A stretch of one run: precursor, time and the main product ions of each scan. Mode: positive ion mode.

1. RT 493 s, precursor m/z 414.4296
> 50 %: 414.4253
15–50 %: 103.0711 233.1746 366.4044 389.6831 396.4137 398.4275
≤ 15 %: 110.1037 116.0625 248.0467 309.2123 367.4063 368.4301 378.3969 379.4164 403.4038

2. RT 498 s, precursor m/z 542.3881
> 50 %: 115.1120 173.1539
15–50 %: 81.0323 99.0810 117.0909 175.1324 231.1952 233.1748 291.2184
≤ 15 %: 101.0937 115.0753 174.1543 176.1372 191.1676 232.1996 289.2421 347.2752 387.2675

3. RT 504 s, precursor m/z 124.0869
> 50 %: 124.0881
15–50 %: 123.0505 123.0981 123.9591 124.0101 124.0418 124.1410

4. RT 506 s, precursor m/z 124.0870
> 50 %: 124.0875
≤ 15 %: 83.0604

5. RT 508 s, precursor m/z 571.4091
> 50 %: 115.1113 117.0914 173.1549
15–50 %: 99.0804 101.0973 118.0959 174.1596 175.1325 231.1938 233.1746 289.2408 445.3119
≤ 15 %: 81.0295 249.2048 349.2597 369.2672 429.2945 545.3829

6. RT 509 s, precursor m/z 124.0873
> 50 %: 124.0872
≤ 15 %: 83.0604

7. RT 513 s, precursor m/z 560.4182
> 50 %: 117.0923 173.1539
15–50 %: 99.0811 115.1106 175.1318 231.1973 233.1767 291.2167 425.3215
≤ 15 %: 87.0428 101.0994 102.0890 108.0863 174.1569 175.1781 292.2175 334.1900 407.3152

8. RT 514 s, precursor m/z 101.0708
> 50 %: 101.0714

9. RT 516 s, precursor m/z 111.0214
> 50 %: 88.0032 100.0160 106.0154
15–50 %: 100.9491

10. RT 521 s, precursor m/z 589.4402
> 50 %: 115.1129 117.0923 173.1559 175.1344 233.1761
15–50 %: 101.1008 115.0761 173.1181 176.1344 291.2192
≤ 15 %: 118.0937 173.1943 176.1066 177.1422 231.1567 292.2195 309.2237 407.2950

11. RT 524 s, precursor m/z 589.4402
> 50 %: 115.1108 117.0907 173.1562 175.1325
15–50 %: 87.0455 101.1029 115.0667 115.0751 117.0572 117.1506 189.1219 191.0603 217.1787 233.1741 235.1889 271.1858 349.2552 465.3417

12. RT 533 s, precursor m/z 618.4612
> 50 %: 115.1123 117.0910 173.1542 175.1339 233.1758
15–50 %: 99.0795 101.0950 116.1175 118.0944 159.1375 176.1345 231.1953 234.1775 251.1861
≤ 15 %: 232.1872 291.2114 309.2220 445.3134

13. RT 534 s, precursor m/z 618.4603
> 50 %: 115.1119 117.0911 173.1560 175.1327
15–50 %: 115.0712 118.0901 119.0703 174.1618 215.1642 231.1619 233.1752 234.1394 241.2253 243.1344 351.9521 363.2686 387.2768 483.3535

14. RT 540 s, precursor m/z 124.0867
> 50 %: 124.0868
15–50 %: 123.9745 124.0343 124.0594
≤ 15 %: 123.0883

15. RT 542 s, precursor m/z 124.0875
> 50 %: 124.0874
≤ 15 %: 123.0758 123.0913 123.9900 124.0121

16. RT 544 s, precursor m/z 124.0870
> 50 %: 124.0867
≤ 15 %: 123.2129 123.7329 124.1098 124.5717

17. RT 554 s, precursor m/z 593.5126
> 50 %: 593.5107
15–50 %: 233.1810 278.2863 293.2184 310.3098 351.2246 380.7603 438.2778 503.3139
≤ 15 %: 101.0933 163.0037 175.1333 191.1350 264.0678 285.1652 292.2167 365.1391 560.3331

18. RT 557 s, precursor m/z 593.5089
> 50 %: 593.5097
≤ 15 %: 81.0329 117.0818 117.1185 166.1314 190.9010 279.1141 308.1421 310.3099 313.2089 339.0677 345.3266 365.1467 389.2592 408.3231 425.2105 497.3404 564.3899

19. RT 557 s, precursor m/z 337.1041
> 50 %: 337.1053
≤ 15 %: 101.0733 273.3056 302.1794 335.1808

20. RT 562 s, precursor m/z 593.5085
> 50 %: 593.5090
≤ 15 %: 80.9483 115.0730 206.0133 310.3088 311.3075 320.3263 328.3380 380.2535 409.2674 410.9330 415.2720 433.7681 444.9634 525.3321 545.3798 590.4672 591.5022

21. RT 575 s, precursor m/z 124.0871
> 50 %: 124.0870
≤ 15 %: 123.0892 123.9635

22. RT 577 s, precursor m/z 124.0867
> 50 %: 124.0865
15–50 %: 123.0905 124.1562
≤ 15 %: 123.3232

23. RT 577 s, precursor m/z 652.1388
> 50 %: 115.1112 173.1539 175.1339 233.1772
15–50 %: 99.0788 115.0746 117.0907 135.1020 231.1564 234.1819 267.1602 278.2489 328.2559 349.2515 407.2990 621.4219 622.9518 648.4324

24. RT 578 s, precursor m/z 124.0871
> 50 %: 124.0875
15–50 %: 114.9516

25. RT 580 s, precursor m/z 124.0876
> 50 %: 124.0861
15–50 %: 123.0913 123.9457 124.0344 124.1675
≤ 15 %: 123.9634

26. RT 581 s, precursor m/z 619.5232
> 50 %: 619.5267
15–50 %: 173.1568 183.0802 211.2549 244.1667 273.2066 291.2096 546.3728 612.4306
≤ 15 %: 115.1119 117.0925 284.2711 284.9162 390.2574 446.3103 564.4556 603.4009 612.9161

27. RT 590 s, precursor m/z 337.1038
> 50 %: 337.1027
15–50 %: 281.1306 335.1961
≤ 15 %: 258.2210

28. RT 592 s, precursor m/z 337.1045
> 50 %: 337.1070
15–50 %: 99.0832
≤ 15 %: 162.1051 213.0479 242.9799 280.1734 291.2170 335.2104

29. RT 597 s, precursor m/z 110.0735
> 50 %: 110.0702
15–50 %: 97.9545
≤ 15 %: 93.0429

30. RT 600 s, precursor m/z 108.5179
> 50 %: 87.0019 98.0139
15–50 %: 83.9976 89.0065 89.9492 90.0078 91.9452 96.0088 97.0321 99.8954 100.0009 102.8548 106.0175

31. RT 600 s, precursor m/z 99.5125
> 50 %: 77.9981 80.9324 85.9416 88.0060 88.0218 88.9998 92.9505 97.0123 97.0291

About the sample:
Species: Homo sapiens
Mass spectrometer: maXis
Method: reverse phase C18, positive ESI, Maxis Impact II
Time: Week 9
Material: skin swab, upper back
Clinical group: healthy
Title: Lululemon clothes study
